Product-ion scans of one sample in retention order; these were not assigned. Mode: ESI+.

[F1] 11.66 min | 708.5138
226.908 | 7% / 315.799 | 5% / 383.063 | 10% / 439.118 | 26% / 440.126 | 8% / 441.124 | 12% / 495.168 | 100% / 496.173 | 21% / 497.167 | 11% / 551.220 | 57% / 552.225 | 16% / 553.224 | 5% / 553.780 | 5% / 570.216 | 6% / 607.273 | 17% / 608.281 | 12% / 639.281 | 7% / 663.234 | 5% / 663.328 | 59% / 664.327 | 50% / 665.341 | 6% / 706.358 | 7%

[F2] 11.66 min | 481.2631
156.172 | 18% / 205.043 | 27% / 226.911 | 18% / 227.211 | 19% / 231.042 | 23% / 240.218 | 21% / 255.236 | 23% / 269.090 | 25% / 282.269 | 25% / 282.728 | 19% / 307.138 | 22% / 342.135 | 21% / 349.674 | 23% / 353.088 | 23% / 413.185 | 18% / 429.083 | 19% / 441.116 | 20% / 441.212 | 100% / 442.213 | 43% / 478.695 | 21% / 479.142 | 27% / 479.170 | 18%

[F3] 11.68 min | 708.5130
129.962 | 2% / 226.906 | 3% / 327.023 | 2% / 383.065 | 8% / 384.070 | 3% / 439.120 | 32% / 440.125 | 8% / 441.123 | 2% / 495.172 | 100% / 496.174 | 29% / 497.182 | 5% / 551.221 | 54% / 552.226 | 20% / 553.229 | 4% / 554.229 | 2% / 607.273 | 16% / 608.280 | 6% / 609.281 | 2% / 663.326 | 81% / 664.331 | 43% / 665.328 | 7% / 666.328 | 3%

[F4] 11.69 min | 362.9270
90.958 | 7% / 130.964 | 10% / 148.995 | 7% / 158.934 | 38% / 159.940 | 7% / 193.105 | 8% / 217.059 | 7% / 226.907 | 100% / 228.055 | 8% / 228.906 | 7% / 305.095 | 15% / 360.105 | 7% / 361.071 | 20% / 361.133 | 7% / 361.168 | 9% / 361.201 | 7%

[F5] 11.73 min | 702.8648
158.932 | 25% / 226.911 | 40% / 362.855 | 13% / 363.877 | 7% / 430.834 | 62% / 439.123 | 30% / 446.183 | 7% / 447.247 | 10% / 469.853 | 8% / 495.173 | 100% / 498.811 | 17% / 551.223 | 47% / 566.777 | 11% / 591.248 | 7% / 591.291 | 7% / 607.273 | 7% / 663.333 | 59% / 666.309 | 9% / 686.316 | 11% / 701.121 | 7% / 701.160 | 7% / 701.276 | 56%

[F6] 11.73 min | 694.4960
226.903 | 13% / 301.796 | 9% / 311.234 | 18% / 357.159 | 9% / 362.124 | 14% / 362.876 | 9% / 366.246 | 8% / 383.063 | 10% / 408.191 | 9% / 439.120 | 14% / 440.121 | 11% / 494.813 | 8% / 495.171 | 100% / 496.173 | 37% / 551.225 | 28% / 552.220 | 12% / 607.274 | 22% / 663.334 | 68% / 664.332 | 27% / 692.320 | 13% / 692.521 | 12% / 692.815 | 9%

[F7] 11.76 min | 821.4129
130.022 | 9% / 157.136 | 9% / 160.157 | 6% / 173.168 | 6% / 227.009 | 8% / 266.022 | 6% / 326.290 | 6% / 342.866 | 6% / 363.021 | 8% / 402.359 | 6% / 454.902 | 6% / 456.908 | 6% / 516.478 | 6% / 518.964 | 7% / 585.525 | 6% / 685.606 | 100% / 686.613 | 45% / 687.612 | 13% / 808.730 | 6% / 809.948 | 6% / 819.650 | 10% / 819.761 | 8%

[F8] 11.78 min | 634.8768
91.015 | 10% / 159.016 | 51% / 198.038 | 10% / 209.117 | 9% / 216.165 | 12% / 227.027 | 100% / 266.043 | 9% / 295.037 | 16% / 363.045 | 60% / 424.025 | 10% / 431.053 | 49% / 432.068 | 10% / 482.420 | 10% / 497.102 | 10% / 499.060 | 20% / 500.085 | 10% / 567.072 | 14% / 567.121 | 10% / 569.505 | 15% / 599.088 | 10% / 606.811 | 11% / 633.293 | 12%

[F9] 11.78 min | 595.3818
121.030 | 42% / 126.133 | 38% / 153.145 | 32% / 183.160 | 32% / 184.943 | 31% / 199.166 | 35% / 214.179 | 32% / 222.197 | 47% / 227.023 | 100% / 228.026 | 33% / 243.009 | 39% / 265.933 | 38% / 266.056 | 40% / 363.039 | 48% / 435.430 | 31% / 461.068 | 35% / 525.461 | 49% / 525.525 | 31% / 527.022 | 33% / 536.681 | 37% / 558.047 | 43% / 592.630 | 31%

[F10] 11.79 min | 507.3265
130.030 | 24% / 152.018 | 27% / 155.122 | 35% / 159.016 | 25% / 160.027 | 28% / 166.068 | 24% / 183.160 | 33% / 200.176 | 28% / 201.014 | 26% / 239.232 | 28% / 266.059 | 25% / 270.055 | 27% / 276.749 | 28% / 298.259 | 26% / 369.066 | 27% / 421.364 | 33% / 435.384 | 24% / 437.379 | 50% / 438.376 | 36% / 439.306 | 33% / 504.682 | 100% / 505.688 | 52%

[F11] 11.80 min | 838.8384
159.008 | 12% / 173.129 | 100% / 174.133 | 9% / 174.174 | 18% / 227.018 | 80% / 295.035 | 21% / 363.030 | 20% / 379.701 | 10% / 431.042 | 24% / 499.041 | 15% / 567.052 | 32% / 634.301 | 9% / 635.069 | 14% / 703.073 | 19% / 703.661 | 9% / 771.074 | 12% / 771.705 | 9% / 772.731 | 10% / 801.184 | 11% / 835.563 | 9% / 835.849 | 12% / 836.818 | 10%

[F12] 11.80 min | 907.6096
159.010 | 19% / 227.019 | 68% / 243.158 | 16% / 245.172 | 58% / 245.208 | 20% / 295.025 | 27% / 363.031 | 100% / 367.188 | 12% / 431.038 | 53% / 499.050 | 24% / 567.051 | 22% / 630.366 | 13% / 635.061 | 14% / 703.072 | 15% / 713.668 | 14% / 771.075 | 52% / 834.570 | 15% / 867.804 | 14% / 871.332 | 17% / 892.345 | 13% / 903.841 | 35% / 904.828 | 38%

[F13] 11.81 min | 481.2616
205.144 | 35% / 207.179 | 30% / 227.015 | 53% / 266.036 | 26% / 269.773 | 34% / 307.029 | 28% / 323.212 | 35% / 351.298 | 34% / 355.283 | 25% / 359.233 | 28% / 379.251 | 29% / 387.290 | 29% / 393.303 | 30% / 397.419 | 29% / 411.866 | 32% / 413.329 | 25% / 420.344 | 30% / 441.424 | 100% / 464.660 | 28% / 478.296 | 28% / 478.438 | 37% / 479.675 | 19%

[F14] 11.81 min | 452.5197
152.084 | 64% / 164.968 | 65% / 182.954 | 91% / 227.018 | 65% / 243.052 | 69% / 273.144 | 100% / 275.829 | 64% / 279.261 | 93% / 381.110 | 75% / 385.248 | 76% / 388.329 | 65% / 391.316 | 87% / 393.317 | 64% / 394.326 | 76% / 407.044 | 64% / 413.309 | 64% / 419.371 | 91% / 436.502 | 78% / 449.314 | 64% / 450.342 | 69%

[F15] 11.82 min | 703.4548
159.011 | 34% / 227.019 | 93% / 266.055 | 8% / 273.240 | 8% / 295.024 | 9% / 363.032 | 33% / 430.414 | 9% / 431.041 | 100% / 432.045 | 9% / 439.329 | 14% / 447.411 | 9% / 495.411 | 79% / 499.044 | 15% / 521.828 | 10% / 551.488 | 60% / 554.495 | 8% / 567.064 | 25% / 585.048 | 10% / 607.565 | 16% / 663.647 | 41% / 700.601 | 9% / 701.599 | 22%

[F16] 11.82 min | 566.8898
158.989 | 24% / 205.147 | 8% / 226.986 | 100% / 227.988 | 11% / 291.230 | 10% / 291.254 | 12% / 294.985 | 28% / 362.980 | 68% / 363.986 | 10% / 430.980 | 75% / 431.984 | 10% / 447.336 | 8% / 459.017 | 8% / 479.265 | 9% / 498.975 | 17% / 520.666 | 13% / 522.642 | 24% / 523.646 | 9% / 547.414 | 8% / 563.390 | 8% / 564.695 | 12% / 565.287 | 8%

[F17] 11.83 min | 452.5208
214.995 | 58% / 226.288 | 62% / 252.913 | 69% / 282.936 | 51% / 315.243 | 57% / 355.417 | 58% / 385.202 | 56% / 393.267 | 68% / 413.329 | 47% / 419.318 | 75% / 428.897 | 54% / 450.266 | 100%

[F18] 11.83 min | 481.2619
130.002 | 23% / 228.208 | 22% / 243.155 | 23% / 254.318 | 51% / 276.190 | 34% / 291.330 | 22% / 294.987 | 31% / 313.211 | 30% / 336.256 | 24% / 345.065 | 24% / 353.281 | 28% / 389.256 | 30% / 411.012 | 27% / 411.275 | 25% / 411.303 | 22% / 412.301 | 23% / 434.268 | 25% / 441.365 | 100% / 442.371 | 51% / 442.403 | 23% / 479.330 | 30% / 479.374 | 25%

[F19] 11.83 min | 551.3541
142.083 | 69% / 162.967 | 49% / 215.091 | 53% / 226.984 | 64% / 254.321 | 53% / 256.304 | 61% / 303.987 | 54% / 313.228 | 55% / 315.218 | 56% / 319.263 | 51% / 345.058 | 49% / 461.387 | 64% / 465.336 | 58% / 474.528 | 59% / 481.341 | 58% / 483.423 | 72% / 503.326 | 53% / 508.698 | 49% / 548.662 | 78% / 549.357 | 100% / 549.425 | 84% / 549.678 | 54%

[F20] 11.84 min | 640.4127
122.112 | 72% / 175.975 | 46% / 226.812 | 54% / 227.156 | 47% / 256.295 | 57% / 266.006 | 95% / 300.337 | 44% / 301.007 | 45% / 305.029 | 41% / 352.888 | 46% / 387.177 | 43% / 440.939 | 47% / 553.387 | 88% / 556.302 | 48% / 559.560 | 46% / 568.461 | 41% / 569.453 | 45% / 570.400 | 100% / 570.575 | 45% / 575.420 | 44% / 638.479 | 64% / 638.783 | 68%

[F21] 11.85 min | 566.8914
158.955 | 73% / 226.881 | 13% / 226.936 | 61% / 227.937 | 16% / 270.266 | 10% / 296.314 | 11% / 362.904 | 100% / 430.887 | 44% / 431.897 | 13% / 432.877 | 10% / 442.099 | 11% / 487.380 | 10% / 493.533 | 11% / 498.868 | 10% / 520.558 | 10% / 522.530 | 27% / 523.535 | 14% / 529.781 | 20% / 563.339 | 15% / 564.314 | 10% / 565.313 | 18% / 565.388 | 11%

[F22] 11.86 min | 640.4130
108.070 | 69% / 129.979 | 43% / 168.079 | 57% / 189.072 | 53% / 226.938 | 39% / 243.109 | 52% / 259.151 | 47% / 278.764 | 40% / 283.245 | 100% / 294.924 | 44% / 365.075 | 42% / 365.234 | 38% / 368.969 | 44% / 389.153 | 47% / 431.026 | 42% / 459.184 | 41% / 497.242 | 42% / 569.273 | 81% / 570.263 | 50% / 637.342 | 54% / 637.494 | 42% / 638.394 | 52%

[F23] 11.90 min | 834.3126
158.950 | 23% / 226.924 | 100% / 294.906 | 19% / 362.888 | 50% / 430.867 | 52% / 498.846 | 19% / 504.360 | 17% / 513.316 | 15% / 522.551 | 15% / 523.548 | 17% / 528.953 | 18% / 566.823 | 45% / 634.793 | 21% / 702.777 | 57% / 770.760 | 19% / 797.942 | 16% / 828.502 | 15% / 830.510 | 18% / 830.936 | 15% / 831.037 | 16% / 831.562 | 17% / 832.715 | 17%

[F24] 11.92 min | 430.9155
129.974 | 7% / 133.067 | 4% / 158.946 | 22% / 226.926 | 100% / 227.928 | 6% / 228.930 | 4% / 246.034 | 4% / 265.933 | 5% / 293.168 | 3% / 294.906 | 4% / 303.196 | 3% / 306.075 | 3% / 327.167 | 3% / 333.123 | 3% / 362.880 | 6% / 365.124 | 4% / 388.210 | 4% / 397.218 | 4% / 428.179 | 5% / 428.241 | 5% / 428.320 | 4% / 429.269 | 20%

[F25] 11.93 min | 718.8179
134.979 | 31% / 158.946 | 79% / 226.926 | 100% / 266.938 | 34% / 362.880 | 36% / 430.855 | 56% / 431.214 | 31% / 438.247 | 42% / 447.852 | 49% / 460.243 | 32% / 498.844 | 35% / 526.290 | 31% / 605.918 | 32% / 649.370 | 39% / 650.835 | 37% / 655.881 | 32% / 692.567 | 37% / 701.610 | 30% / 715.339 | 65% / 716.342 | 79% / 716.394 | 42% / 716.448 | 37%

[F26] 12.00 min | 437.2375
110.993 | 30% / 137.114 | 35% / 164.988 | 36% / 197.967 | 38% / 243.226 | 30% / 265.937 | 34% / 301.099 | 28% / 301.175 | 31% / 321.825 | 58% / 359.060 | 40% / 364.313 | 34% / 371.121 | 30% / 423.294 | 39% / 434.233 | 100% / 435.159 | 24%

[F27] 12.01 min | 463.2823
141.149 | 24% / 149.009 | 25% / 158.946 | 59% / 182.973 | 25% / 209.957 | 27% / 214.227 | 41% / 226.925 | 100% / 227.924 | 23% / 242.257 | 46% / 270.279 | 48% / 274.040 | 24% / 275.145 | 23% / 289.164 | 24% / 390.196 | 24% / 394.166 | 43% / 395.185 | 23% / 396.135 | 25% / 410.088 | 25% / 420.184 | 28% / 460.750 | 24% / 461.101 | 23% / 461.229 | 28%

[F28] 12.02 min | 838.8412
226.894 | 100% / 227.912 | 10% / 343.120 | 8% / 362.834 | 32% / 363.846 | 13% / 377.109 | 9% / 430.802 | 29% / 431.807 | 19% / 498.775 | 16% / 513.864 | 10% / 624.221 | 10% / 634.721 | 9% / 702.685 | 27% / 703.669 | 10% / 770.672 | 16% / 771.295 | 11% / 802.820 | 9% / 822.830 | 9% / 826.351 | 10% / 834.600 | 12% / 835.586 | 8% / 836.382 | 13%

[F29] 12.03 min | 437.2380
158.923 | 39% / 178.159 | 36% / 184.845 | 48% / 226.895 | 54% / 232.926 | 48% / 244.059 | 45% / 252.820 | 34% / 302.094 | 32% / 371.068 | 49% / 373.151 | 38% / 434.092 | 34% / 434.171 | 100% / 435.051 | 38% / 435.128 | 55% / 435.167 | 45%

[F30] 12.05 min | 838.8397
150.059 | 10% / 158.925 | 11% / 226.895 | 100% / 265.901 | 14% / 294.869 | 11% / 304.899 | 11% / 362.830 | 38% / 363.835 | 14% / 421.119 | 10% / 430.802 | 37% / 498.772 | 21% / 537.793 | 13% / 566.743 | 37% / 634.716 | 12% / 702.688 | 31% / 736.807 | 11% / 771.302 | 18% / 823.092 | 15% / 823.355 | 10% / 826.540 | 10% / 834.343 | 19% / 835.300 | 12%

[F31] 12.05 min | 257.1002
135.942 | 76% / 155.927 | 97% / 177.064 | 76% / 226.092 | 78% / 238.828 | 83% / 239.092 | 60% / 254.916 | 71% / 255.144 | 100%

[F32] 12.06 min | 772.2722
108.054 | 19% / 158.924 | 37% / 226.895 | 100% / 265.894 | 34% / 362.836 | 30% / 396.168 | 16% / 430.804 | 42% / 498.778 | 68% / 566.743 | 31% / 611.288 | 20% / 634.714 | 60% / 635.732 | 22% / 636.715 | 24% / 671.281 | 22% / 701.223 | 20% / 702.686 | 52% / 718.497 | 18% / 759.504 | 18% / 766.600 | 18% / 768.098 | 17% / 768.740 | 17% / 770.651 | 52%

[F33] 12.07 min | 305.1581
171.005 | 30% / 235.880 | 31% / 251.129 | 44% / 279.320 | 32% / 303.070 | 90% / 303.104 | 100%

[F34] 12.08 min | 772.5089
108.066 | 15% / 181.078 | 10% / 226.927 | 100% / 230.800 | 9% / 265.937 | 19% / 294.906 | 17% / 308.178 | 9% / 362.884 | 42% / 417.216 | 11% / 430.862 | 32% / 497.022 | 10% / 498.847 | 25% / 503.914 | 9% / 566.823 | 15% / 567.810 | 14% / 701.311 | 10% / 702.779 | 11% / 721.602 | 9% / 721.794 | 11% / 730.600 | 9% / 735.914 | 11% / 770.756 | 12%

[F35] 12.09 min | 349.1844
149.002 | 73% / 214.932 | 57% / 255.895 | 78% / 265.931 | 71% / 292.044 | 70% / 305.115 | 68% / 329.182 | 62% / 347.087 | 62% / 347.128 | 46% / 347.204 | 100%

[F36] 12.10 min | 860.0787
226.924 | 100% / 323.165 | 31% / 336.181 | 22% / 405.190 | 23% / 424.216 | 23% / 430.866 | 34% / 441.247 | 33% / 447.890 | 24% / 612.884 | 25% / 618.835 | 23% / 628.317 | 23% / 655.365 | 23% / 692.043 | 28% / 702.777 | 26% / 780.394 | 23% / 791.978 | 24% / 819.166 | 24% / 836.985 | 23% / 845.227 | 23% / 852.254 | 35% / 856.212 | 25% / 858.474 | 30%

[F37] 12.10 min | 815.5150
150.109 | 40% / 158.944 | 39% / 226.923 | 100% / 259.150 | 43% / 265.932 | 66% / 350.190 | 44% / 353.871 | 40% / 380.194 | 52% / 397.313 | 41% / 417.724 | 48% / 431.226 | 39% / 498.845 | 42% / 500.289 | 45% / 543.364 | 43% / 620.339 | 53% / 643.341 | 40% / 650.753 | 40% / 735.056 | 40% / 752.420 | 51% / 782.914 | 44% / 797.693 | 42% / 813.499 | 48%

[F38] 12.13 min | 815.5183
150.128 | 34% / 158.969 | 32% / 226.953 | 100% / 257.103 | 34% / 315.191 | 34% / 354.916 | 37% / 362.927 | 54% / 365.253 | 41% / 368.271 | 45% / 503.371 | 38% / 522.612 | 35% / 542.955 | 35% / 604.286 | 37% / 614.441 | 35% / 666.435 | 37% / 793.571 | 34% / 798.050 | 34% / 798.549 | 66% / 798.872 | 34% / 801.800 | 36% / 812.543 | 35% / 813.043 | 35%

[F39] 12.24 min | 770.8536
158.966 | 17% / 223.141 | 13% / 226.957 | 100% / 265.963 | 13% / 294.945 | 19% / 362.935 | 64% / 401.946 | 13% / 430.920 | 21% / 439.816 | 13% / 498.909 | 30% / 498.965 | 11% / 503.313 | 13% / 548.049 | 12% / 566.903 | 16% / 567.902 | 11% / 573.394 | 12% / 634.894 | 41% / 702.878 | 37% / 703.862 | 12% / 705.590 | 11% / 742.093 | 13% / 759.711 | 12%

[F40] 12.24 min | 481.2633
215.189 | 23% / 243.950 | 20% / 247.211 | 22% / 254.279 | 32% / 256.963 | 20% / 265.964 | 20% / 274.071 | 20% / 298.902 | 21% / 359.124 | 21% / 384.183 | 21% / 415.015 | 21% / 417.150 | 26% / 419.316 | 21% / 436.300 | 21% / 441.307 | 100% / 442.307 | 86% / 447.087 | 21% / 478.196 | 21% / 478.231 | 22% / 479.207 | 24% / 479.265 | 24% / 479.498 | 20%

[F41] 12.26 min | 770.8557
226.987 | 100% / 266.006 | 18% / 361.989 | 12% / 362.981 | 45% / 363.986 | 11% / 379.304 | 12% / 430.988 | 45% / 447.417 | 12% / 497.912 | 12% / 498.981 | 47% / 499.960 | 13% / 500.015 | 12% / 566.980 | 41% / 634.974 | 60% / 636.003 | 18% / 664.540 | 11% / 669.581 | 11% / 702.972 | 14% / 703.981 | 19% / 721.108 | 11% / 767.914 | 14% / 768.640 | 14%

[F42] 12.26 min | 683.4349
97.080 | 33% / 133.009 | 32% / 133.105 | 71% / 147.138 | 42% / 150.147 | 37% / 158.989 | 100% / 226.986 | 38% / 263.167 | 44% / 297.884 | 35% / 311.337 | 37% / 362.987 | 50% / 410.276 | 36% / 438.357 | 33% / 447.973 | 43% / 481.073 | 39% / 481.270 | 35% / 505.407 | 53% / 545.132 | 35% / 597.459 | 33% / 613.442 | 39% / 680.565 | 50% / 680.617 | 34%

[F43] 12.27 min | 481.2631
133.126 | 47% / 165.038 | 60% / 189.017 | 50% / 216.959 | 46% / 226.987 | 37% / 254.319 | 83% / 258.323 | 43% / 281.002 | 51% / 292.165 | 46% / 349.242 | 48% / 391.271 | 46% / 397.365 | 43% / 411.284 | 42% / 422.996 | 43% / 441.364 | 100% / 442.363 | 73% / 443.385 | 98% / 443.456 | 40% / 474.881 | 53% / 479.298 | 34% / 479.398 | 59%

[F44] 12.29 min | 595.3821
172.074 | 14% / 226.956 | 100% / 271.077 | 17% / 298.909 | 14% / 321.869 | 16% / 362.936 | 36% / 423.242 | 17% / 430.925 | 33% / 457.845 | 19% / 488.919 | 18% / 509.277 | 24% / 525.296 | 47% / 526.297 | 25% / 527.294 | 21% / 538.608 | 22% / 541.592 | 15% / 558.588 | 35% / 575.412 | 15% / 592.448 | 20% / 592.614 | 18% / 592.646 | 25% / 593.376 | 20%

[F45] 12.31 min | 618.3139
191.147 | 4% / 226.952 | 5% / 299.032 | 6% / 315.063 | 72% / 316.066 | 16% / 317.062 | 33% / 318.066 | 5% / 333.072 | 21% / 334.079 | 6% / 335.072 | 12% / 521.233 | 100% / 522.239 | 25% / 523.233 | 38% / 524.237 | 7% / 562.263 | 6% / 563.272 | 4% / 564.255 | 4% / 577.298 | 93% / 578.302 | 39% / 579.298 | 38% / 580.298 | 17% / 581.295 | 4%

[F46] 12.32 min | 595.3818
220.071 | 18% / 226.956 | 44% / 254.290 | 27% / 257.149 | 18% / 257.234 | 17% / 268.309 | 21% / 294.946 | 25% / 297.820 | 17% / 362.932 | 73% / 371.230 | 33% / 380.436 | 18% / 409.225 | 18% / 525.301 | 100% / 526.319 | 18% / 527.318 | 22% / 529.388 | 19% / 538.604 | 20% / 550.593 | 23% / 558.577 | 30% / 592.664 | 33% / 593.465 | 23% / 593.653 | 24%

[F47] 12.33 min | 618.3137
226.956 | 6% / 265.968 | 3% / 299.030 | 3% / 315.062 | 63% / 316.065 | 6% / 317.060 | 21% / 318.064 | 6% / 333.072 | 18% / 335.072 | 12% / 521.233 | 63% / 522.237 | 32% / 523.234 | 27% / 524.230 | 10% / 562.258 | 8% / 564.268 | 6% / 577.297 | 100% / 578.299 | 38% / 579.295 | 45% / 579.389 | 3% / 580.295 | 17% / 615.351 | 3% / 616.363 | 3%

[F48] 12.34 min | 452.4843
130.123 | 12% / 200.215 | 5% / 226.956 | 6% / 227.202 | 5% / 227.976 | 6% / 228.239 | 6% / 231.082 | 5% / 249.915 | 5% / 256.266 | 16% / 307.081 | 5% / 315.208 | 6% / 361.008 | 6% / 371.176 | 6% / 380.140 | 5% / 383.180 | 5% / 386.299 | 6% / 409.349 | 6% / 448.476 | 6% / 449.273 | 6% / 450.257 | 5% / 450.455 | 5% / 452.490 | 100%

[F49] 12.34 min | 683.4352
127.078 | 8% / 150.122 | 7% / 226.953 | 11% / 249.189 | 10% / 266.978 | 7% / 267.982 | 8% / 270.983 | 7% / 287.243 | 8% / 297.276 | 7% / 322.862 | 8% / 430.930 | 7% / 481.823 | 9% / 597.352 | 12% / 613.354 | 10% / 619.398 | 9% / 628.907 | 9% / 634.898 | 7% / 663.449 | 8% / 668.871 | 9% / 672.267 | 9% / 679.916 | 8% / 683.445 | 100%

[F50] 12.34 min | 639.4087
109.078 | 35% / 158.967 | 98% / 160.973 | 39% / 174.103 | 34% / 226.956 | 100% / 230.094 | 37% / 265.969 | 99% / 280.983 | 39% / 281.263 | 50% / 295.194 | 34% / 362.927 | 38% / 364.092 | 35% / 398.292 | 35% / 415.363 | 36% / 432.950 | 42% / 498.905 | 44% / 500.957 | 42% / 569.326 | 63% / 570.323 | 68% / 636.430 | 36% / 636.534 | 50% / 637.405 | 44%

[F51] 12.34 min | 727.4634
219.145 | 10% / 251.160 | 8% / 252.980 | 8% / 294.186 | 8% / 319.171 | 7% / 503.901 | 8% / 517.357 | 8% / 524.849 | 7% / 525.948 | 8% / 593.826 | 7% / 627.922 | 8% / 658.423 | 9% / 685.447 | 41% / 686.453 | 15% / 687.452 | 23% / 689.666 | 8% / 693.450 | 8% / 723.447 | 10% / 724.593 | 10% / 725.443 | 7% / 725.531 | 9% / 727.472 | 100%

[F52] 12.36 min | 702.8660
147.118 | 15% / 158.969 | 61% / 226.957 | 79% / 228.962 | 13% / 271.086 | 8% / 345.162 | 18% / 362.933 | 21% / 420.878 | 9% / 430.922 | 100% / 431.927 | 12% / 439.235 | 8% / 461.210 | 11% / 469.957 | 8% / 490.883 | 9% / 498.913 | 20% / 499.929 | 10% / 566.894 | 10% / 586.883 | 10% / 606.391 | 8% / 632.960 | 9% / 701.278 | 9% / 702.874 | 13%

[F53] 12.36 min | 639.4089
108.082 | 64% / 158.970 | 39% / 188.065 | 40% / 192.079 | 37% / 226.952 | 60% / 268.299 | 34% / 282.321 | 34% / 284.132 | 32% / 294.941 | 37% / 330.325 | 32% / 404.968 | 34% / 436.948 | 41% / 486.097 | 38% / 521.590 | 33% / 560.574 | 34% / 569.324 | 100% / 570.331 | 33% / 573.349 | 33% / 574.471 | 40% / 584.421 | 40% / 636.450 | 50% / 637.359 | 47%

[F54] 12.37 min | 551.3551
129.989 | 50% / 130.166 | 67% / 135.069 | 47% / 137.110 | 43% / 156.076 | 43% / 210.115 | 50% / 229.235 | 44% / 243.942 | 44% / 254.287 | 54% / 257.272 | 59% / 265.966 | 55% / 268.304 | 60% / 282.323 | 56% / 326.380 | 52% / 341.369 | 46% / 465.293 | 57% / 481.276 | 83% / 482.275 | 100% / 483.281 | 85% / 506.557 | 50% / 523.560 | 44% / 535.232 | 48%

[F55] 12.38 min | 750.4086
693.455 | 3% / 709.493 | 100% / 710.497 | 45% / 711.492 | 45% / 712.495 | 19% / 713.497 | 4% / 746.959 | 3% / 747.964 | 3%

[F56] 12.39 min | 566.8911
130.006 | 15% / 133.108 | 12% / 158.991 | 81% / 201.072 | 12% / 226.987 | 100% / 253.294 | 13% / 270.329 | 17% / 281.186 | 12% / 284.338 | 27% / 291.281 | 13% / 294.987 | 20% / 362.983 | 97% / 363.982 | 15% / 430.982 | 71% / 431.979 | 19% / 439.271 | 13% / 458.197 | 12% / 522.639 | 21% / 523.643 | 16% / 547.408 | 11% / 563.937 | 11% / 565.312 | 15%

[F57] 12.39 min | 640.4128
108.095 | 100% / 122.117 | 32% / 128.063 | 32% / 158.986 | 63% / 185.116 | 40% / 185.149 | 40% / 226.287 | 32% / 226.989 | 54% / 273.174 | 32% / 283.321 | 34% / 402.001 | 39% / 432.991 | 40% / 437.235 | 32% / 460.407 | 36% / 476.049 | 33% / 501.036 | 35% / 567.397 | 40% / 569.407 | 68% / 622.133 | 35% / 637.462 | 33% / 637.640 | 43% / 638.363 | 33%

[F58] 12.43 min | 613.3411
93.017 | 59% / 122.084 | 68% / 134.009 | 63% / 158.947 | 90% / 184.871 | 55% / 268.263 | 87% / 281.256 | 77% / 282.278 | 61% / 311.109 | 56% / 429.974 | 56% / 459.241 | 61% / 476.158 | 55% / 481.209 | 62% / 515.827 | 59% / 528.899 | 56% / 537.562 | 68% / 539.520 | 59% / 546.067 | 65% / 609.598 | 75% / 610.315 | 85% / 610.605 | 100% / 611.262 | 56%

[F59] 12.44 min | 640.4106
108.069 | 77% / 109.064 | 45% / 129.990 | 42% / 184.866 | 48% / 200.938 | 40% / 226.923 | 90% / 265.931 | 62% / 306.096 | 50% / 362.889 | 48% / 364.885 | 42% / 367.240 | 43% / 375.162 | 43% / 433.883 | 39% / 553.242 | 54% / 569.244 | 100% / 570.249 | 71% / 613.436 | 40% / 622.588 | 40% / 637.323 | 54% / 638.092 | 42% / 638.243 | 47% / 638.586 | 75%

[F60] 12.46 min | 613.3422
133.075 | 59% / 158.946 | 53% / 164.898 | 54% / 168.041 | 58% / 197.955 | 61% / 226.921 | 53% / 247.055 | 54% / 282.279 | 72% / 317.133 | 54% / 320.833 | 53% / 340.933 | 54% / 362.893 | 66% / 374.291 | 68% / 469.855 | 59% / 504.436 | 59% / 512.230 | 70% / 595.347 | 70% / 609.586 | 100% / 610.300 | 55% / 610.343 | 72% / 610.605 | 70% / 611.267 | 85%

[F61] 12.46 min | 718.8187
158.948 | 69% / 226.924 | 46% / 245.095 | 42% / 305.201 | 38% / 401.887 | 38% / 446.837 | 63% / 447.850 | 92% / 474.257 | 39% / 539.315 | 50% / 549.233 | 50% / 549.326 | 37% / 590.206 | 37% / 634.311 | 37% / 650.330 | 41% / 664.326 | 38% / 677.869 | 41% / 678.890 | 38% / 679.860 | 50% / 685.872 | 49% / 702.768 | 37% / 715.336 | 100% / 716.737 | 52%

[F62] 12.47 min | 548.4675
130.144 | 26% / 151.024 | 19% / 158.952 | 30% / 161.107 | 18% / 199.074 | 22% / 226.923 | 19% / 244.099 | 18% / 298.314 | 18% / 340.308 | 19% / 363.880 | 23% / 381.105 | 19% / 409.777 | 17% / 412.715 | 18% / 464.470 | 18% / 481.205 | 100% / 503.182 | 29% / 545.294 | 28% / 545.327 | 28% / 545.396 | 19% / 545.479 | 30% / 546.307 | 29% / 546.791 | 18%

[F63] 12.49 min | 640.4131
122.097 | 12% / 129.998 | 13% / 158.973 | 12% / 175.951 | 12% / 188.064 | 12% / 223.071 | 12% / 226.953 | 38% / 229.020 | 12% / 283.273 | 12% / 284.178 | 14% / 361.226 | 12% / 363.938 | 12% / 401.945 | 12% / 488.182 | 13% / 569.325 | 16% / 570.341 | 12% / 583.886 | 14% / 593.646 | 14% / 637.375 | 12% / 637.410 | 15% / 638.322 | 13% / 640.419 | 100%

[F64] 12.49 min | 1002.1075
122.100 | 6% / 144.931 | 6% / 158.968 | 8% / 226.954 | 22% / 227.958 | 5% / 233.183 | 6% / 304.981 | 5% / 419.339 | 6% / 430.932 | 6% / 460.824 | 6% / 461.538 | 5% / 466.434 | 6% / 466.540 | 100% / 467.543 | 45% / 468.552 | 15% / 505.939 | 6% / 566.894 | 11% / 599.386 | 5% / 667.450 | 5% / 765.848 | 5% / 796.862 | 5% / 901.827 | 6%

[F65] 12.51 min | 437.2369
158.990 | 59% / 175.055 | 60% / 182.130 | 59% / 284.337 | 65% / 305.013 | 57% / 320.906 | 57% / 321.194 | 60% / 327.258 | 90% / 329.289 | 57% / 366.306 | 57% / 370.922 | 75% / 393.154 | 70% / 402.299 | 62% / 406.274 | 92% / 434.265 | 63% / 434.357 | 48% / 434.506 | 76% / 435.273 | 100%

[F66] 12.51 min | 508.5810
158.985 | 57% / 226.988 | 58% / 256.295 | 38% / 257.306 | 43% / 304.985 | 39% / 316.857 | 40% / 321.908 | 41% / 371.225 | 41% / 430.040 | 43% / 435.303 | 45% / 436.412 | 45% / 437.273 | 55% / 437.303 | 100% / 438.289 | 46% / 441.374 | 86% / 451.023 | 47% / 453.864 | 52% / 459.291 | 49% / 464.381 | 52% / 469.413 | 48% / 505.548 | 42% / 505.669 | 42%

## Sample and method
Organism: Cyanobacteria
MS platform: maXis
Study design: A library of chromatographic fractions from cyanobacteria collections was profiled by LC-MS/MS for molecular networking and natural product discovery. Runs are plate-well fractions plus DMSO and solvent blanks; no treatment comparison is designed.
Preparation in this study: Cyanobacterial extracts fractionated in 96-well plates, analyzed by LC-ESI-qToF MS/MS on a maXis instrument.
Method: LC-ESI-qToF MS/MS, maXis
Study: Cyanobacteria
Repository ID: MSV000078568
